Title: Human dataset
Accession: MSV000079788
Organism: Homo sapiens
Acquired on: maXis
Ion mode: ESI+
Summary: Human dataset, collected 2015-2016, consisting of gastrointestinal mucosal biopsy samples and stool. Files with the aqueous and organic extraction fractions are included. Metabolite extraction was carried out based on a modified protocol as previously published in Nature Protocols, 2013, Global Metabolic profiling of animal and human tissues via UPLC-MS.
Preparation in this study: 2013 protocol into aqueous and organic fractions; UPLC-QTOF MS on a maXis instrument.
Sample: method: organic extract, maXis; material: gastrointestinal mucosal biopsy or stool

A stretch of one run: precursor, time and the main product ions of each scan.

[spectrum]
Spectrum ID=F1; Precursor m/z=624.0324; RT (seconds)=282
# M/Z;Relative intensity
622.0289;10000
540.0060;1442
558.0134;604
477.9881;516

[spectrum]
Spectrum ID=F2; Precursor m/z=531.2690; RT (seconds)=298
# M/Z;Relative intensity
119.0838;10000
133.0635;1641
263.1238;1638
118.0847;1450
120.0870;1288
135.0787;1110

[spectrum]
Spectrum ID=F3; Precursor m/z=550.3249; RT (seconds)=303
# M/Z;Relative intensity
362.2209;10000
550.3279;6650
212.1158;3767
363.2226;3391
262.1956;1342
353.2320;1241
362.4367;1039
338.1465;1010
133.1060;995
423.1698;995
264.1724;981
437.1954;981
123.1138;967
135.0601;967
401.7654;967
466.5309;967
494.1531;967
129.0506;952

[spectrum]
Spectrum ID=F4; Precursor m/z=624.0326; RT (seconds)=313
# M/Z;Relative intensity
622.0289;10000
540.0056;1263
477.9875;634
558.0142;438
475.9905;435
393.9688;400

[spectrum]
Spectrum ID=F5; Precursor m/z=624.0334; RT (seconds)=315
# M/Z;Relative intensity
622.0289;10000
540.0057;1321
477.9886;596
558.0149;510
393.9709;479

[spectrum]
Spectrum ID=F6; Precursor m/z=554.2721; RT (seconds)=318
# M/Z;Relative intensity
257.1378;10000
185.0797;3069
157.0486;2808
144.0407;2394
213.1104;1783
155.1055;1395
258.1394;1383
180.1375;1368
171.0629;1292
264.1361;1284
228.1348;1281
199.0921;1212
109.1008;1189
380.1444;1166
140.0688;1086
142.0248;1078
215.1276;911
124.0144;789

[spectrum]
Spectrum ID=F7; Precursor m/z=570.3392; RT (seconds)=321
# M/Z;Relative intensity
184.0735;10000
312.1143;1899
185.0777;1516
239.0900;1359
258.1078;1240
222.0899;1181
256.0896;1073
159.0605;1004
456.2420;984
313.2730;837
570.3354;837
309.9981;738
518.2027;738
104.1071;728
299.0907;709
485.2762;709
457.2346;689
474.2089;689

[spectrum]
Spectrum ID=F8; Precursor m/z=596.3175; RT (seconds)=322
# M/Z;Relative intensity
184.0723;10000
222.0889;1427
283.0117;1375
185.0755;1146
440.1960;1125
282.1145;1083
284.0849;938
313.2835;886
104.1046;844
269.1648;802
515.1033;802
284.0050;760
295.8969;760
198.9702;750
246.9141;750
257.1475;740
191.1389;729
119.0868;698

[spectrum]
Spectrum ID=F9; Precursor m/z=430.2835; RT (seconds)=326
# M/Z;Relative intensity
219.1730;10000
133.0643;6714
212.1182;3088
195.0897;1058
430.2821;968
220.1751;951
119.0599;670
221.1776;647
213.1201;478
203.1418;461
388.0704;417

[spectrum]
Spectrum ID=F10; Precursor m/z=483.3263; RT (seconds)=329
# M/Z;Relative intensity
184.0728;10000
104.1059;2585
124.9987;1338
185.0769;826
299.2579;704
464.3086;465
339.2816;452

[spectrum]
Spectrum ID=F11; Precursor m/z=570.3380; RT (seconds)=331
# M/Z;Relative intensity
184.0730;10000
313.2728;9111
185.0753;1938
155.0077;1737
314.2752;1388
210.0903;1282
313.3102;1080
104.1062;1070
239.2356;1038
239.0906;922
374.9132;890
151.0327;815
467.1967;795
140.0668;784
109.0661;773
339.2110;773
257.0039;752
382.3239;731

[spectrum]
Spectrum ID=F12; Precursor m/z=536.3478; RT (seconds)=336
# M/Z;Relative intensity
518.3367;10000
212.1173;9512
536.3455;7710
519.3398;3521
404.2323;2015
184.0748;1925
420.2634;1846
119.0576;1287
213.1216;1265
304.1866;1105
305.1922;1014
520.3453;1014
471.1607;900
519.4646;877
518.2560;865
98.9847;854
181.1554;820
286.1739;797

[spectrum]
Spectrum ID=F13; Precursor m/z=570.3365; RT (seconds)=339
# M/Z;Relative intensity
184.0732;10000
124.9992;1149
185.0750;1074
222.0899;839
256.0956;668
387.2927;609
140.0706;556
104.1080;513
186.0756;513
404.7403;476

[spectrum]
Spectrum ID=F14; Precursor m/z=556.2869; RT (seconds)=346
# M/Z;Relative intensity
257.1372;10000
157.0490;2910
185.0801;2390
380.1445;2195
258.1395;2144
171.0637;1937
180.1381;1890
213.1111;1681
109.1003;1610
336.1552;1510
285.1685;1324
155.1055;1205
266.1520;909
273.1313;897
144.0417;842
142.0265;778
208.1707;775
199.0960;726

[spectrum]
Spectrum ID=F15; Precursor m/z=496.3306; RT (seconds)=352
# M/Z;Relative intensity
184.0698;10000
496.3293;1438
104.1046;1334
124.9970;699
313.2661;507
185.0727;460

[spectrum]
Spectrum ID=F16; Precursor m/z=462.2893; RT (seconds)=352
# M/Z;Relative intensity
290.2788;10000
308.2886;5024
291.2797;1907
180.1706;1704
388.2509;1580
109.0993;1514
155.0067;1304
121.0987;1251
462.2924;1232
95.0817;1206
445.2860;1186
98.9825;1101
309.2903;1068
444.2831;845
187.1443;793
123.1138;747
431.1012;734
166.1523;728

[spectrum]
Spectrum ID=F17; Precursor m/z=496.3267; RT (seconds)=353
# M/Z;Relative intensity
184.0686;10000
104.1037;3047
496.3238;2256
124.9954;1190
185.0697;915
313.2626;833
478.3125;652
258.1006;456
166.0565;429

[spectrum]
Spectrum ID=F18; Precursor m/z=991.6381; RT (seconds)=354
# M/Z;Relative intensity
496.3233;10000
184.0667;2274
497.3257;2274
991.6391;1130
104.1032;1063
478.3117;452

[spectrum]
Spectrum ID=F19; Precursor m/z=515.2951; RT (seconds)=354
# M/Z;Relative intensity
459.2314;10000
104.1031;4395
313.2625;2422
146.9761;1965
478.3113;1202
460.2341;1068
184.0659;719
314.2643;443
479.3157;420
485.7589;416
212.0428;413

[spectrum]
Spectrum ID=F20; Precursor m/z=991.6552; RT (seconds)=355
# M/Z;Relative intensity
496.3316;10000
184.0702;2460
497.3341;2053
104.1049;1292
991.6534;740
478.3192;507

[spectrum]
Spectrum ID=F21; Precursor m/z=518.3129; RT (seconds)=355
# M/Z;Relative intensity
459.2402;10000
104.1050;3716
146.9781;2399
460.2436;2301
313.2671;2041
518.3108;1733
184.0692;692
478.3202;528
314.2713;508
415.2156;463

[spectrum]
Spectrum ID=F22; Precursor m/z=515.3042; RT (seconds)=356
# M/Z;Relative intensity
459.2400;10000
104.1048;4978
313.2683;2325
146.9789;1812
460.2442;1331
478.3195;1292
184.0716;721
240.0940;649
162.9429;640
314.2695;558
485.7677;508
478.2487;493

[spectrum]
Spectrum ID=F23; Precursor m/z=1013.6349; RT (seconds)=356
# M/Z;Relative intensity
518.3120;10000
459.2397;6445
104.1054;5161
519.3145;2991
184.0701;1975
1013.6286;1954
496.3274;1774
460.2425;1356
478.3175;792
105.1079;784
520.3204;750
365.2626;724
497.3321;552
146.9816;518
515.2897;455
461.2528;400

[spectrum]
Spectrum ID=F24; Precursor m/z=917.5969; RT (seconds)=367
# M/Z;Relative intensity
480.3070;10000
339.2887;9780
438.2971;6064
462.2974;2607
340.2918;2404
481.3116;2347
439.3008;1633
266.2842;1508
284.2943;1132
420.2850;994
419.2538;872
463.3003;838
308.2946;788
216.0628;755
155.0093;665
267.2857;463
198.0513;403

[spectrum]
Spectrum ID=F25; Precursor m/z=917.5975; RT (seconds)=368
# M/Z;Relative intensity
339.2885;10000
480.3070;8350
438.2974;6104
462.2969;2438
481.3108;2153
340.2920;2028
439.3003;1569
266.2841;1360
420.2854;994
284.2936;985
216.0624;706
419.2548;678
308.2933;630
463.2997;558
155.0087;493

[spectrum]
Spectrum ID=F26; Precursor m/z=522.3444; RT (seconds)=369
# M/Z;Relative intensity
184.0691;10000
104.1044;2010
522.3426;1461
124.9964;730
185.0720;603

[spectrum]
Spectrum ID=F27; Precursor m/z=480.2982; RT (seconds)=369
# M/Z;Relative intensity
339.2812;10000
340.2837;2244
308.2873;1528
155.0056;548
309.2906;443
135.1129;422

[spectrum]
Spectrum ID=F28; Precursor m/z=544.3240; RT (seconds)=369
# M/Z;Relative intensity
485.2512;10000
486.2560;3171
104.1045;2725
146.9772;1991
544.3239;1973
339.2799;1775
184.0675;664
487.2574;597
340.2832;428

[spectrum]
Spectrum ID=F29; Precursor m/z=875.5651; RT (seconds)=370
# M/Z;Relative intensity
438.2866;10000
439.2873;3684
266.2774;2795
184.0689;2507
420.2761;1780
545.3247;1570
522.3406;1521
155.0064;1512
284.2845;1493
544.3245;1205
104.1031;1196
523.3444;1005
485.2463;928
486.2633;890
440.3102;833
509.2343;756
485.3021;737
142.0145;708

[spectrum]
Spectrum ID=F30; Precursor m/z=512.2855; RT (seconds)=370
# M/Z;Relative intensity
327.2799;10000
184.0684;2756
328.2838;2449
155.0055;1807
98.9801;1192
173.0166;1114
340.2763;1094
253.2441;634
294.2717;617
271.2530;449
329.2864;421
106.0463;410

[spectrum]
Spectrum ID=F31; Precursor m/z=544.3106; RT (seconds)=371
# M/Z;Relative intensity
485.2394;10000
486.2419;2612
104.1015;2271
146.9739;1909
339.2719;1715
544.3103;1650
487.2452;727
184.0632;568

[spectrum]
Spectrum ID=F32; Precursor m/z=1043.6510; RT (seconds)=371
# M/Z;Relative intensity
522.3302;10000
184.0638;2288
523.3326;2281
104.1013;1362
1043.6505;984
504.3194;531
524.3347;464

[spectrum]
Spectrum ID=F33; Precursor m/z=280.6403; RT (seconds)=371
# M/Z;Relative intensity
184.0643;10000
136.9234;5376
112.9845;5269
180.9463;4583
162.9387;4307
104.1022;3943
118.9126;3210
192.9485;3171
124.9928;2864
154.9345;2261
185.0714;1852
135.9158;1573
166.0544;1459
198.9588;1450
210.9580;1142
240.0197;1065
216.9654;1026
181.0141;980

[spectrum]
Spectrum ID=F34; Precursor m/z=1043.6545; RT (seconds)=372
# M/Z;Relative intensity
522.3313;10000
184.0648;2411
523.3337;2327
104.1020;1530
1043.6537;1020
504.3201;641
524.3368;489

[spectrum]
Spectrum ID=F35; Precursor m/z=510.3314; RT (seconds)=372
# M/Z;Relative intensity
184.0642;10000
104.1015;1560
510.3312;1497
327.2723;732
124.9929;686
185.0688;485

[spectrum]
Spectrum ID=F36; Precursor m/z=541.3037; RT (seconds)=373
# M/Z;Relative intensity
485.2405;10000
104.1017;2881
146.9745;1683
339.2731;1591
486.2449;1262
504.3207;1107
184.0628;816
541.2966;490
475.1918;411

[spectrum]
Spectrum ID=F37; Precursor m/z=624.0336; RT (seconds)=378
# M/Z;Relative intensity
622.0289;10000
540.0053;1471
477.9893;725
558.0168;468
475.9931;427

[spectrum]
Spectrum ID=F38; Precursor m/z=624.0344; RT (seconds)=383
# M/Z;Relative intensity
622.0287;10000
540.0054;1339
477.9890;578
558.0145;530
393.9684;461
624.0338;424

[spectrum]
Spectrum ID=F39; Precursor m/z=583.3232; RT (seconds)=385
# M/Z;Relative intensity
155.0093;10000
341.3017;3704
184.0740;3232
98.9841;1951
267.2654;1414
137.1288;1112
317.0631;1056
243.0255;980
581.3619;839
187.0444;754
138.0333;717
406.1883;717
429.0440;717
522.3562;717
429.3189;698
421.2698;660
311.2806;651
99.1173;641

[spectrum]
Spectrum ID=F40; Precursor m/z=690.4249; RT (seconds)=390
# M/Z;Relative intensity
184.0706;10000
367.2808;1091
690.4265;1058
523.0942;791
431.4268;782
137.1342;633
435.9182;633
308.2931;624
262.1319;616
505.3461;616
421.2240;591
326.0017;583
339.1601;566
368.1584;566
131.0509;550
177.9985;550
256.0560;550
373.1104;541

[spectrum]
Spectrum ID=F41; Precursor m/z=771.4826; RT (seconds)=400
# M/Z;Relative intensity
771.4846;10000
184.0729;5879
339.2862;734
447.2427;602
341.3068;544
603.5670;524
419.1859;491
133.9376;458
338.3041;458
125.0092;452
209.1063;445
253.0776;445
399.1127;445
158.0604;439
308.3104;432
443.2455;426
367.0992;419
163.0752;413

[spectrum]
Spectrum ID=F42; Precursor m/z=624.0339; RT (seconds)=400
# M/Z;Relative intensity
622.0286;10000
540.0063;1213
558.0165;472
477.9885;465

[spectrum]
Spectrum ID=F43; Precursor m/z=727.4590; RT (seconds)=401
# M/Z;Relative intensity
727.4590;10000
184.0723;3022
339.2878;1135
337.2710;473
341.1160;367
641.3393;314
163.1462;276
594.3320;276
265.2107;272
461.0731;272
522.3018;261
127.0487;253
663.1201;253
725.4484;253
120.0824;242
503.2399;242
548.2843;242
207.2133;238

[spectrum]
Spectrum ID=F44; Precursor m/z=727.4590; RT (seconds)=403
# M/Z;Relative intensity
727.4576;10000
184.0727;2546
337.2747;793
185.0772;596
166.0637;472
222.0905;445
339.2831;389
505.3860;382
587.5344;338
179.1505;334
109.0993;331
157.0887;324
240.0991;324
725.0789;314
93.0734;310
341.1203;307
589.5479;303
169.0329;289

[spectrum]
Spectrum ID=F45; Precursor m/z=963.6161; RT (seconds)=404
# M/Z;Relative intensity
482.3117;10000
341.2954;7944
464.3003;2559
483.3151;2347
342.2990;2087
421.2620;931
465.3076;759
310.3012;543
216.0566;509
484.3209;439
198.0474;408

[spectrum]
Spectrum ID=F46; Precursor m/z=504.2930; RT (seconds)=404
# M/Z;Relative intensity
461.2520;10000
341.2952;4666
462.2547;3921
504.2929;1774
443.2421;1761
194.9971;1558
477.2148;1456
342.2986;1322
381.2878;862
192.9513;696
176.9872;684
234.8999;663
444.2426;565
136.9273;533
459.2013;525
308.9350;517
463.2553;504
184.0680;496

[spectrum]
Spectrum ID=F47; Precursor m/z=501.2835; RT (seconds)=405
# M/Z;Relative intensity
461.2515;10000
341.2960;3928
443.2376;2037
477.2154;2037
459.2022;1648
308.9359;1552
194.9975;1399
210.9638;1350
154.9366;1210
192.9541;1161
252.9084;1144
462.2537;1064
478.2206;997
495.2239;997
120.9629;961
382.9691;748
381.2887;742
290.9262;687

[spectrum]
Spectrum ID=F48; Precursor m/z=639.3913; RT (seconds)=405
# M/Z;Relative intensity
639.3901;10000
184.0678;6182
477.2195;377
185.0715;308
124.9963;253
327.2179;249

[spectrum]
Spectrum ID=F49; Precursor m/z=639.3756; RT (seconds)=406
# M/Z;Relative intensity
639.3752;10000
184.0636;9849
185.0681;934

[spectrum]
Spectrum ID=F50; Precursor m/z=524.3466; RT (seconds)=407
# M/Z;Relative intensity
184.0647;10000
524.3456;1674
104.1016;1630
124.9933;613
185.0669;601
506.3354;470
341.2887;434

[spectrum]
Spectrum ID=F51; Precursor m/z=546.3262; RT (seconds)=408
# M/Z;Relative intensity
487.2559;10000
488.2588;3042
104.1017;1919
341.2871;1648
146.9740;1584
546.3261;1487
247.1925;1013
184.0626;875
342.2911;775
291.2128;668
121.0601;572
177.1056;545

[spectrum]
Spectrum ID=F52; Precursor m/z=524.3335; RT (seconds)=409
# M/Z;Relative intensity
184.0599;10000
104.0991;1852
524.3307;1401
124.9899;649
341.2783;490
185.0625;467

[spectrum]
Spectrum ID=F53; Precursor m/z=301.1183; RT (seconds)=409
# M/Z;Relative intensity
184.0582;10000
301.1196;6470
104.0963;4805
112.9834;3286
162.9333;3184
136.9189;3040
154.9293;2896
180.9425;2629
118.9123;2239
192.9413;2239
210.9548;2074
265.2265;1643
139.1040;1622
129.0681;1541
158.0335;1541
131.0307;1499
135.9063;1499
139.0220;1499

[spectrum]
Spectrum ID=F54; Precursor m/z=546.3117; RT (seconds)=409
# M/Z;Relative intensity
487.2409;10000
104.0976;4658
488.2443;2615
341.2773;2375
146.9701;2329
546.3132;2245
247.1870;1898
291.2094;1481
529.3301;972
165.0781;941
121.0549;912
133.0756;887
184.0599;841
506.3272;792
209.1024;665
177.1011;548
342.2801;474
403.2013;474

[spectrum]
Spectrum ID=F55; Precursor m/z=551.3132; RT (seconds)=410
# M/Z;Relative intensity
551.3139;10000
367.2914;2952
184.0590;929
368.2975;621
173.0071;562
154.9989;545
465.2087;525
380.2876;333
156.0649;301
98.9758;251
425.1849;229
293.2612;224
240.0802;203
106.0438;185
524.3304;185
243.0992;175
123.1051;165
149.1182;150

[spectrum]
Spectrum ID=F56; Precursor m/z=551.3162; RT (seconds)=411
# M/Z;Relative intensity
551.3164;10000
367.2938;1727
368.2968;650
154.9990;494
184.0600;401
173.0111;355
381.2898;310
293.2595;253
199.0785;233
380.2892;224
287.1307;174
275.2536;158
155.0558;157
106.0416;143
125.0827;139
109.0923;137
339.1955;137
465.2182;129

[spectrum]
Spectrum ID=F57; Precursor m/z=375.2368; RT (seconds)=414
# M/Z;Relative intensity
375.2361;10000
227.0513;1560
245.0612;1309
163.0096;857
184.0678;817
153.0160;543
151.0032;451
373.7045;434
193.0527;428
197.0112;400
289.1252;383
85.0161;371
247.0588;360
174.0323;354
170.9865;343
274.8051;337
146.9515;326
213.1105;326

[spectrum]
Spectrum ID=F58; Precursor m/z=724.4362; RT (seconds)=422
# M/Z;Relative intensity
184.0732;10000
185.0751;1384
425.2148;1108
341.1236;1065
124.9987;895
354.1367;654
226.0877;586
467.2527;528
294.3111;508
239.0881;489
282.1140;489
361.2755;489
467.2210;474
186.0781;465
223.0949;465
337.2711;455
339.2865;445
581.3066;445

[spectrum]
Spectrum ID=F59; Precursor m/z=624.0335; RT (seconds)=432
# M/Z;Relative intensity
622.0292;10000
540.0059;1534
477.9886;626
558.0151;474

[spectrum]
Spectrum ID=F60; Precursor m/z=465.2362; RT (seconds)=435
# M/Z;Relative intensity
465.2376;10000
409.1745;2490
294.3143;1975
463.2933;1450
161.0936;1224
184.0705;1132
410.1821;988
210.9672;957
312.3231;823
309.1232;813
394.2114;782
405.3996;782
156.0723;731
125.0269;699
343.1988;699
170.9950;669
223.1014;669
228.9768;669

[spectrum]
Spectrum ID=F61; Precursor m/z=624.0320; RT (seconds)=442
# M/Z;Relative intensity
622.0289;10000
540.0055;1293
477.9896;601
558.0152;453
393.9686;449
184.0728;449
475.9912;425

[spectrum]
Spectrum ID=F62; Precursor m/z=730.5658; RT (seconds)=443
# M/Z;Relative intensity
184.0730;10000
339.2890;2693
337.2737;2092
392.2925;1366
338.2808;1161
307.3026;732
587.5483;726
125.0013;667
289.2840;640
589.5502;627
341.2867;587
340.2914;561
478.3360;541
728.4592;522
507.7809;508
308.2943;502
107.0824;495
471.3051;495

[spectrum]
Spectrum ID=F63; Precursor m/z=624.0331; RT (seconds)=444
# M/Z;Relative intensity
622.0286;10000
540.0054;1388
558.0128;536
477.9882;523

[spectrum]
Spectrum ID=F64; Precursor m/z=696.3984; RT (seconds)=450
# M/Z;Relative intensity
511.3902;10000
184.0698;3040
171.0983;2465
512.3946;2339
125.0907;1680
245.1370;1382
240.1189;942
155.0079;728
227.1257;644
341.3004;482
267.2630;476
97.1021;450
164.8879;450
513.3979;439
228.1264;429
109.1022;419
223.1060;419
369.9218;419

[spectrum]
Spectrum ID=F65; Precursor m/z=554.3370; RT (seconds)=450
# M/Z;Relative intensity
369.3309;10000
370.3343;3423
155.0084;2842
382.3255;1626
184.0726;1528
449.2961;1168
173.0173;1137
295.2935;984
478.3181;807
383.3265;709
339.2127;581
244.0924;507
442.9215;501
554.3354;501
149.1290;446
336.3135;446
123.1122;440
462.1989;440

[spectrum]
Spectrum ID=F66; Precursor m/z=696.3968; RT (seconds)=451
# M/Z;Relative intensity
511.3921;10000
512.3963;3896
171.0984;2412
184.0694;2218
125.0942;1278
227.1219;1266
245.1304;1261
513.3984;1146
189.1112;1060
258.1289;699
194.1151;625
314.1557;625
267.2618;607
580.4171;562
240.1185;556
341.3013;550
154.0924;504
354.2920;481

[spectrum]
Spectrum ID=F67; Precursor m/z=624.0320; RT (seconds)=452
# M/Z;Relative intensity
622.0287;10000
540.0051;1387
477.9881;667
558.0162;505

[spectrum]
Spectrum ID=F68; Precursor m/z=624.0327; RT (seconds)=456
# M/Z;Relative intensity
622.0294;10000
540.0048;1202
477.9885;688
558.0157;508

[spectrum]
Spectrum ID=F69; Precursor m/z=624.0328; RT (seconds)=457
# M/Z;Relative intensity
622.0284;10000
540.0052;1257
477.9866;509
475.9947;417
558.0159;416

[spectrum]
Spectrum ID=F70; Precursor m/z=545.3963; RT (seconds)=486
# M/Z;Relative intensity
545.3975;10000
184.0699;784
419.2566;710
183.0465;664
358.1741;664
296.8186;655
119.0849;637
414.3057;637
158.9975;618
261.0362;609
404.0167;609
240.0299;600
270.1355;600
294.3069;581
301.1321;572
389.2510;572
381.7770;563
281.1377;554

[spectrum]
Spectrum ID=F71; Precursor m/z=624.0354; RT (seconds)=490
# M/Z;Relative intensity
622.0309;10000
540.0072;1355
477.9889;602
558.0174;586
475.9948;466

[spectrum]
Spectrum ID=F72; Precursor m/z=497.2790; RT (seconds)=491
# M/Z;Relative intensity
497.2777;10000
184.0721;3726
441.2174;3657
478.3246;2190
296.1204;1512
170.9904;1467
338.2026;1467
386.7339;1467
419.7177;1422
315.2714;1400
177.1094;1355
186.1192;1355
441.0982;1355
219.0353;1332
267.9410;1310
443.2198;1287
284.7822;1265
366.0114;1265

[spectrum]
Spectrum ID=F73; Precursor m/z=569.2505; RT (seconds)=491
# M/Z;Relative intensity
569.2490;10000
366.2399;2458
365.2460;2101
185.0117;1807
505.3469;1786
425.2863;1681
479.3237;1681
278.1061;1576
197.0549;1555
270.0014;1555
287.9206;1533
355.1337;1533
435.2604;1533
166.0950;1512
423.9592;1492
253.1185;1471
290.9478;1449
184.0754;1428

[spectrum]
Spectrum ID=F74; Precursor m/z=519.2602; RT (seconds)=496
# M/Z;Relative intensity
519.2589;10000
307.1048;2002
184.0714;1315
251.0466;1315
181.0473;1114
321.2052;936
301.0140;912
293.1820;853
414.1597;853
303.1491;817
503.9808;806
224.1122;794
149.1358;770
249.0461;770
461.3563;770
167.0335;758
295.1968;746
318.2140;746
